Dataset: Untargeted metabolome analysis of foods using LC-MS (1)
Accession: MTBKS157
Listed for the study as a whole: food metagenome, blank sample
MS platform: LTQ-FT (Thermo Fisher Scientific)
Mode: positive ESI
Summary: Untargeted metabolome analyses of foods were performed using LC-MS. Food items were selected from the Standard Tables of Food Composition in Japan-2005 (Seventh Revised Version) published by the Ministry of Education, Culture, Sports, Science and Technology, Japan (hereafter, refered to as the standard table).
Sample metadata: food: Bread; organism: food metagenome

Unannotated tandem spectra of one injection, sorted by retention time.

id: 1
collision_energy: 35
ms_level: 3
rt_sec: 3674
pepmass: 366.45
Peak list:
119.165 : 0.06
135.078 : 0.08
202.791 : 0.05
231.316 : 0.06
249.204 : 0.11
267.141 : 0.30
306.510 : 0.07
348.419 : 1.00
//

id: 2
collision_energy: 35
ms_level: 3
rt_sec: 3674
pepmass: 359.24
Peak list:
124.099 : 0.09
142.000 : 0.09
168.988 : 0.05
170.954 : 0.04
184.926 : 0.03
207.361 : 0.05
211.039 : 0.08
225.165 : 0.11
245.219 : 0.03
253.202 : 0.50
287.226 : 0.05
314.381 : 0.07
324.526 : 0.18
330.309 : 0.09
341.244 : 1.00
342.299 : 0.39
//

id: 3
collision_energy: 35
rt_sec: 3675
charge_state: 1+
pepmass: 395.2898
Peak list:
359.301 : 0.06
377.369 : 1.00
//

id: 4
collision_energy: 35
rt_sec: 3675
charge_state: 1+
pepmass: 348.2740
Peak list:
155.079 : 0.20
170.902 : 0.05
172.911 : 1.00
207.200 : 0.03
212.817 : 0.47
259.300 : 0.03
281.172 : 0.07
285.312 : 0.04
295.237 : 0.56
299.159 : 0.05
312.366 : 0.08
313.166 : 0.64
330.297 : 0.37
331.290 : 0.25
//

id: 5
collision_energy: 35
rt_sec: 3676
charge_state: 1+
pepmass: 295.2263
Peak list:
259.148 : 0.04
277.290 : 1.00
//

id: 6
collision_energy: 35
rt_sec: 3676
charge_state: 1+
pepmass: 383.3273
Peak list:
348.316 : 0.12
364.753 : 0.12
365.396 : 1.00
366.399 : 0.47
//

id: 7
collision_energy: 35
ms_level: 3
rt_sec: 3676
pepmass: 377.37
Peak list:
227.202 : 0.08
255.207 : 0.08
272.286 : 0.04
330.304 : 0.05
341.306 : 0.32
359.276 : 1.00
360.336 : 0.05
//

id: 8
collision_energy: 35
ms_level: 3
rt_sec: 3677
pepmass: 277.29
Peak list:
120.988 : 0.06
135.118 : 0.16
147.062 : 0.09
149.016 : 0.11
150.974 : 0.06
159.104 : 0.10
161.204 : 0.17
163.250 : 0.14
165.063 : 0.09
171.238 : 0.10
175.019 : 0.10
177.153 : 0.07
179.058 : 0.07
193.119 : 0.09
195.245 : 0.17
207.093 : 0.16
217.044 : 0.09
221.130 : 0.11
231.184 : 0.27
235.255 : 0.09
241.228 : 0.39
259.202 : 1.00
//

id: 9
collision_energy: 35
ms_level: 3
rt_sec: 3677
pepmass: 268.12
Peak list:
212.125 : 1.00
252.199 : 0.05
//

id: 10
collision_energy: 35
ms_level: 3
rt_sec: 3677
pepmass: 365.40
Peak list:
249.010 : 0.04
259.217 : 0.13
266.653 : 0.15
273.240 : 0.03
276.251 : 0.04
330.469 : 0.15
347.245 : 0.48
348.366 : 1.00
//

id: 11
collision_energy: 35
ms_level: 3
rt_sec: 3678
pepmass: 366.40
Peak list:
125.115 : 0.12
146.824 : 0.03
149.093 : 0.08
181.208 : 0.05
192.460 : 0.07
231.171 : 0.35
238.473 : 0.04
249.297 : 0.15
260.368 : 0.04
267.171 : 0.96
324.410 : 0.06
348.417 : 1.00
//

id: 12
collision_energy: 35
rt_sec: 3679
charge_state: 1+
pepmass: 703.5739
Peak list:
369.716 : 0.03
372.314 : 0.10
373.309 : 0.17
395.949 : 0.05
541.663 : 0.08
576.174 : 0.05
616.779 : 0.05
646.976 : 0.04
672.414 : 0.13
685.570 : 1.00
//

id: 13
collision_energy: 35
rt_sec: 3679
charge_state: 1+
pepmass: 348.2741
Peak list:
155.016 : 0.15
172.826 : 1.00
213.003 : 0.25
295.238 : 0.46
312.390 : 0.07
313.128 : 0.40
330.204 : 0.10
331.280 : 0.05
//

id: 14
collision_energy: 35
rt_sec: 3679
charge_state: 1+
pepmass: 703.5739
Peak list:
686.412 : 1.00
687.211 : 0.15
//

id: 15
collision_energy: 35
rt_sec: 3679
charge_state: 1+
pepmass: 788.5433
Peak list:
445.348 : 0.03
595.350 : 0.12
603.627 : 1.00
605.723 : 0.03
634.228 : 0.10
752.568 : 0.13
//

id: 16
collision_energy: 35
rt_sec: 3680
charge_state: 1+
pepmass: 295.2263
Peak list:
259.177 : 0.04
277.195 : 1.00
//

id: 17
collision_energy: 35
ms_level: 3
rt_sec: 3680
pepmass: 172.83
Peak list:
154.986 : 1.00
//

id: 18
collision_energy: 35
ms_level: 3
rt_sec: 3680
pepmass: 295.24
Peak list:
152.941 : 0.04
211.362 : 0.05
225.218 : 0.03
277.228 : 1.00
//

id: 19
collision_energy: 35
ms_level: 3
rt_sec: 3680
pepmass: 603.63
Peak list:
199.197 : 0.26
221.471 : 0.24
247.261 : 0.07
263.279 : 0.19
265.328 : 1.00
266.301 : 0.06
267.080 : 0.41
319.596 : 0.93
341.624 : 0.22
417.649 : 0.08
529.687 : 0.40
547.439 : 0.11
//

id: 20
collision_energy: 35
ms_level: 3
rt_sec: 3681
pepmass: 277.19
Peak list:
120.952 : 0.18
135.069 : 0.28
147.014 : 0.12
149.085 : 0.23
151.119 : 0.15
161.128 : 0.21
163.044 : 0.24
165.001 : 0.37
177.041 : 0.13
181.022 : 0.11
185.170 : 0.15
193.311 : 0.20
195.054 : 0.10
203.116 : 0.10
206.980 : 0.12
215.240 : 0.12
217.102 : 0.17
221.157 : 0.43
231.134 : 0.42
235.255 : 0.13
241.190 : 0.58
259.291 : 1.00
//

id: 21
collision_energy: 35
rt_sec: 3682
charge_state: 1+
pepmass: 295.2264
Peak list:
259.204 : 0.03
277.174 : 1.00
//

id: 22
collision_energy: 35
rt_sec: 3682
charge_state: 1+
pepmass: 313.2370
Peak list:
277.177 : 0.07
295.183 : 1.00
//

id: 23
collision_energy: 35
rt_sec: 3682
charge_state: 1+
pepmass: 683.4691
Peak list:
317.207 : 0.19
335.193 : 0.21
353.342 : 1.00
357.695 : 0.03
370.941 : 0.04
381.093 : 0.04
465.665 : 0.03
521.226 : 0.05
525.174 : 0.09
565.400 : 0.13
574.572 : 0.08
585.085 : 0.06
595.946 : 0.09
630.321 : 0.07
647.520 : 0.29
665.313 : 0.48
666.162 : 0.06
//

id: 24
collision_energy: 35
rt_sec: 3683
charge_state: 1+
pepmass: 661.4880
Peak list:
249.261 : 0.09
597.603 : 1.00
643.478 : 0.72
//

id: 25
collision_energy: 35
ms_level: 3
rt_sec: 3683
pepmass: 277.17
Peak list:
120.996 : 0.09
132.994 : 0.07
135.066 : 0.17
149.056 : 0.24
151.027 : 0.12
161.027 : 0.14
163.143 : 0.20
165.117 : 0.22
175.111 : 0.12
177.186 : 0.06
179.208 : 0.09
189.096 : 0.10
193.034 : 0.07
195.069 : 0.10
202.964 : 0.08
207.114 : 0.16
217.146 : 0.07
221.145 : 0.26
231.285 : 0.15
235.247 : 0.11
241.154 : 0.47
259.279 : 1.00
//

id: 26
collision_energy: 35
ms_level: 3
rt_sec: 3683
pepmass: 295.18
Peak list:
139.032 : 0.05
277.280 : 1.00
//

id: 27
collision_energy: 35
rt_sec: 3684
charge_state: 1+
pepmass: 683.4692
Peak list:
353.357 : 1.00
512.980 : 0.25
//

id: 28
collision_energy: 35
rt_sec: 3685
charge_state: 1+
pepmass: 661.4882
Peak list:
289.945 : 0.67
313.191 : 0.18
351.170 : 0.19
399.966 : 0.07
440.163 : 0.35
457.257 : 0.30
497.386 : 0.12
533.293 : 0.32
606.300 : 0.75
617.318 : 0.45
620.746 : 0.19
629.362 : 0.21
643.270 : 1.00
644.043 : 0.18
654.544 : 0.52
//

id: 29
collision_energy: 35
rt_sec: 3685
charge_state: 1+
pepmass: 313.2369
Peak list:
277.183 : 0.05
295.141 : 1.00
//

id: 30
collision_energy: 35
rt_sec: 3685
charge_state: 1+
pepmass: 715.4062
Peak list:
227.039 : 0.03
267.114 : 0.35
349.211 : 0.25
367.170 : 0.16
385.025 : 1.00
557.158 : 0.08
597.237 : 0.04
697.072 : 0.15
//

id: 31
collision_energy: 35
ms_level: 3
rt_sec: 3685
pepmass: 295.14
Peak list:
138.924 : 0.04
259.228 : 0.05
277.242 : 1.00
//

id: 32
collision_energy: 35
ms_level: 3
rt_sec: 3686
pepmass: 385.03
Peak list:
227.090 : 0.08
267.162 : 0.53
331.220 : 0.04
348.411 : 0.07
349.309 : 0.55
366.609 : 0.29
367.302 : 1.00
//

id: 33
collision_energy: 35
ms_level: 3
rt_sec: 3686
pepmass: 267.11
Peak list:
176.009 : 0.16
200.699 : 0.44
211.048 : 1.00
223.059 : 0.46
238.965 : 0.11
246.988 : 0.07
249.165 : 0.79
//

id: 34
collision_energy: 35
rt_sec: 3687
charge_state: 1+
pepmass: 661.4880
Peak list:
367.403 : 0.44
385.274 : 0.16
457.435 : 0.15
499.555 : 0.53
522.923 : 0.64
533.199 : 0.35
572.488 : 0.21
579.447 : 0.24
643.262 : 1.00
644.716 : 0.59
650.944 : 0.44
//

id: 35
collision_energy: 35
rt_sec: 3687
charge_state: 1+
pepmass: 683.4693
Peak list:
313.024 : 0.03
317.354 : 0.10
335.301 : 0.26
353.308 : 1.00
525.156 : 0.09
551.266 : 0.03
565.289 : 0.10
629.209 : 0.04
643.377 : 0.05
645.121 : 0.05
647.391 : 0.09
650.904 : 0.04
654.800 : 0.09
664.766 : 0.18
665.546 : 0.20
674.570 : 0.03
//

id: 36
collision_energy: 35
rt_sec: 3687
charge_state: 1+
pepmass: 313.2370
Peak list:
277.175 : 0.04
295.137 : 1.00
//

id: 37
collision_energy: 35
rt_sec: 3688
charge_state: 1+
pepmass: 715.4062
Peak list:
227.114 : 0.04
267.180 : 0.31
349.264 : 0.21
367.198 : 0.17
385.023 : 1.00
557.043 : 0.06
679.098 : 0.04
696.512 : 0.04
697.255 : 0.08
//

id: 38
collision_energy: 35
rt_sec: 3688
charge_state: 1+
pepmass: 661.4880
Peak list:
227.087 : 0.09
351.341 : 0.04
497.593 : 0.06
500.244 : 0.16
504.153 : 0.11
505.544 : 0.23
542.335 : 0.10
551.920 : 0.34
584.435 : 0.13
595.052 : 0.11
602.987 : 0.09
610.576 : 0.28
628.337 : 0.07
644.094 : 0.54
644.738 : 0.05
645.861 : 1.00
648.150 : 0.05
652.934 : 0.37
//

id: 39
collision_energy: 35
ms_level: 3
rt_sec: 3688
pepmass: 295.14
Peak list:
249.029 : 0.05
259.217 : 0.07
277.197 : 1.00
//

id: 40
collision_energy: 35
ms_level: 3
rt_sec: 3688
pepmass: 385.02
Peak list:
227.171 : 0.10
244.875 : 0.04
267.154 : 0.66
348.413 : 0.07
349.295 : 0.71
367.047 : 1.00
//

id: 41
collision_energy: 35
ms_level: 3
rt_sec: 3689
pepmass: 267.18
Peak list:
147.104 : 0.03
155.004 : 0.04
164.833 : 0.04
183.091 : 0.04
191.125 : 0.07
194.820 : 0.03
196.955 : 0.03
199.048 : 0.11
200.922 : 0.42
211.012 : 1.00
217.101 : 0.07
219.239 : 0.10
220.997 : 0.14
223.073 : 0.51
229.004 : 0.27
237.116 : 0.37
244.836 : 0.05
247.086 : 0.24
249.189 : 0.62
//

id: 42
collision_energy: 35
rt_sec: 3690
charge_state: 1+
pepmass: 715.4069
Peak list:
227.026 : 0.05
266.967 : 0.31
349.219 : 0.28
366.686 : 0.07
367.329 : 0.21
384.410 : 0.15
385.193 : 1.00
556.904 : 0.03
579.315 : 0.05
597.025 : 0.05
679.072 : 0.12
696.249 : 0.06
697.146 : 0.17
//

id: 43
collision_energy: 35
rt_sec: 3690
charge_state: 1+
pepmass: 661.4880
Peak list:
251.316 : 0.63
366.407 : 0.36
640.828 : 0.63
643.205 : 1.00
650.661 : 0.83
//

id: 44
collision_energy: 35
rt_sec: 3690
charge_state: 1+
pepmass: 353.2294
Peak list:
195.059 : 0.21
235.085 : 0.12
237.285 : 0.03
317.378 : 0.10
335.333 : 1.00
//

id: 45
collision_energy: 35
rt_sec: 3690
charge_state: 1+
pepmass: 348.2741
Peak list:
155.117 : 0.17
155.976 : 0.20
159.020 : 0.09
172.915 : 1.00
173.927 : 0.72
212.874 : 0.24
231.166 : 0.11
243.280 : 0.18
248.930 : 0.16
257.267 : 0.26
259.070 : 0.12
279.228 : 0.18
289.077 : 0.10
296.127 : 0.79
303.299 : 0.41
311.189 : 0.11
313.220 : 0.57
313.944 : 0.95
326.273 : 0.11
331.229 : 0.98
332.305 : 0.65
341.189 : 0.10
//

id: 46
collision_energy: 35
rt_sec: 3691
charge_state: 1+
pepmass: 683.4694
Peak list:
208.994 : 0.19
317.344 : 0.40
318.377 : 0.42
341.157 : 0.26
353.146 : 0.22
354.283 : 1.00
447.329 : 0.21
525.971 : 0.57
530.388 : 0.15
566.489 : 0.66
569.131 : 0.40
666.229 : 0.35
667.252 : 0.16
//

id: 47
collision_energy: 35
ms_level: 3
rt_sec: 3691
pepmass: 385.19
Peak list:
244.844 : 0.06
267.049 : 0.65
331.446 : 0.03
349.207 : 0.56
367.106 : 1.00
//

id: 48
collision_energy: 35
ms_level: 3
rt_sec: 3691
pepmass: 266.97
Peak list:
150.489 : 0.08
165.075 : 0.27
166.965 : 0.23
179.094 : 0.07
195.010 : 0.35
200.915 : 0.09
209.114 : 0.25
211.067 : 1.00
219.124 : 0.66
221.131 : 0.24
223.143 : 0.40
227.019 : 0.07
228.979 : 0.35
237.197 : 0.13
241.040 : 0.10
247.251 : 0.31
249.218 : 0.50
//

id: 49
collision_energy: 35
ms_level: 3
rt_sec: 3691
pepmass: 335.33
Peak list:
169.023 : 0.21
235.239 : 1.00
241.433 : 0.22
251.144 : 0.21
317.366 : 0.68
//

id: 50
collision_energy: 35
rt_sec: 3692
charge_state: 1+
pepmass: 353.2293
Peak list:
195.088 : 0.23
235.145 : 0.10
241.250 : 0.04
253.199 : 0.05
274.230 : 0.03
279.008 : 0.03
317.209 : 0.04
335.266 : 1.00
343.804 : 0.12
//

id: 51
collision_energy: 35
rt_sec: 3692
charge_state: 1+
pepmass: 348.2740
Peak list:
154.939 : 0.09
156.006 : 0.19
172.867 : 1.00
173.940 : 0.92
190.162 : 0.03
191.128 : 0.04
194.995 : 0.04
212.890 : 0.20
213.967 : 0.20
278.182 : 0.05
296.264 : 0.66
314.134 : 0.93
327.709 : 0.04
331.227 : 0.23
332.070 : 0.03
//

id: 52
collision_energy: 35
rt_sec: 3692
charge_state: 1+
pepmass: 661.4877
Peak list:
336.228 : 0.74
389.094 : 0.46
392.099 : 0.25
413.391 : 0.42
444.737 : 0.51
446.425 : 0.56
511.605 : 0.42
526.149 : 0.41
555.663 : 0.86
579.406 : 0.43
644.146 : 1.00
646.483 : 0.92
//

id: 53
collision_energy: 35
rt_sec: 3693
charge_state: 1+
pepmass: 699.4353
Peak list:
333.234 : 0.10
351.150 : 0.04
369.226 : 1.00
681.441 : 0.09
//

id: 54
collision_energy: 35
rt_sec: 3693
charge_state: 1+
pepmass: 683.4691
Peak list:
317.244 : 0.15
318.376 : 0.06
335.134 : 0.22
336.111 : 0.14
337.148 : 0.03
353.209 : 1.00
354.282 : 0.56
447.547 : 0.05
494.288 : 0.04
506.921 : 0.04
525.635 : 0.09
565.130 : 0.05
566.239 : 0.13
596.175 : 0.08
597.461 : 0.11
647.385 : 0.23
648.381 : 0.19
665.382 : 0.23
666.291 : 0.40
//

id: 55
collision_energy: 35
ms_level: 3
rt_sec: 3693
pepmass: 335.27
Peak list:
163.130 : 0.07
195.000 : 0.13
203.014 : 0.03
205.072 : 0.16
209.280 : 0.06
213.199 : 0.06
220.815 : 0.09
229.370 : 0.04
235.178 : 0.25
271.341 : 0.04
291.461 : 0.08
299.279 : 0.10
308.013 : 0.09
317.263 : 1.00
318.574 : 0.09
//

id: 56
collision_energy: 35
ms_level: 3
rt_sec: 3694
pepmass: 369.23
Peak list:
181.045 : 0.04
211.077 : 0.44
223.212 : 0.12
239.160 : 0.04
251.207 : 0.39
268.839 : 0.06
315.318 : 0.04
333.243 : 1.00
349.870 : 0.05
351.291 : 0.55
//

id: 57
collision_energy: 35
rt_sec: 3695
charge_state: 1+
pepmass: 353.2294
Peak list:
195.140 : 0.29
235.222 : 0.05
253.275 : 0.16
308.881 : 0.04
317.160 : 0.09
335.314 : 1.00
343.888 : 0.12
//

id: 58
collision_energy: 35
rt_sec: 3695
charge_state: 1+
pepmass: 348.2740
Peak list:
155.019 : 0.11
156.050 : 0.17
172.841 : 0.88
173.935 : 0.96
195.889 : 0.05
212.879 : 0.12
213.915 : 0.21
296.201 : 0.77
301.001 : 0.05
312.790 : 0.11
314.116 : 1.00
331.260 : 0.16
332.137 : 0.05
//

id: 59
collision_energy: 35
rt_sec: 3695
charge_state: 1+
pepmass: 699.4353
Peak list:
251.135 : 0.03
333.304 : 0.10
351.133 : 0.03
369.237 : 1.00
681.333 : 0.08
//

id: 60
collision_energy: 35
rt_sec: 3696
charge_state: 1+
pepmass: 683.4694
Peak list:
227.072 : 0.09
235.181 : 0.16
318.125 : 0.11
335.276 : 0.55
336.326 : 0.25
353.186 : 0.81
354.273 : 1.00
371.447 : 0.26
462.246 : 0.21
473.211 : 0.05
479.912 : 0.12
517.179 : 0.05
524.970 : 0.14
526.179 : 0.33
565.048 : 0.08
566.415 : 0.07
602.488 : 0.09
603.203 : 0.34
609.448 : 0.22
630.395 : 0.07
647.595 : 0.18
666.292 : 0.63
//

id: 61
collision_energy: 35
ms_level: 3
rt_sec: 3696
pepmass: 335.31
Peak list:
195.210 : 0.05
223.090 : 0.09
235.454 : 0.11
241.219 : 0.05
259.189 : 0.09
275.077 : 0.16
293.310 : 0.11
299.298 : 0.11
317.295 : 1.00
//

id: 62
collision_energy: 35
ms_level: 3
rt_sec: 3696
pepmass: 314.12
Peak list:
128.967 : 0.37
190.651 : 0.11
278.532 : 0.21
296.246 : 1.00
//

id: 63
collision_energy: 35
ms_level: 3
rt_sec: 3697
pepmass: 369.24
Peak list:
201.402 : 0.04
211.012 : 0.23
223.108 : 0.10
239.179 : 0.05
251.202 : 0.44
333.232 : 1.00
351.187 : 0.82
//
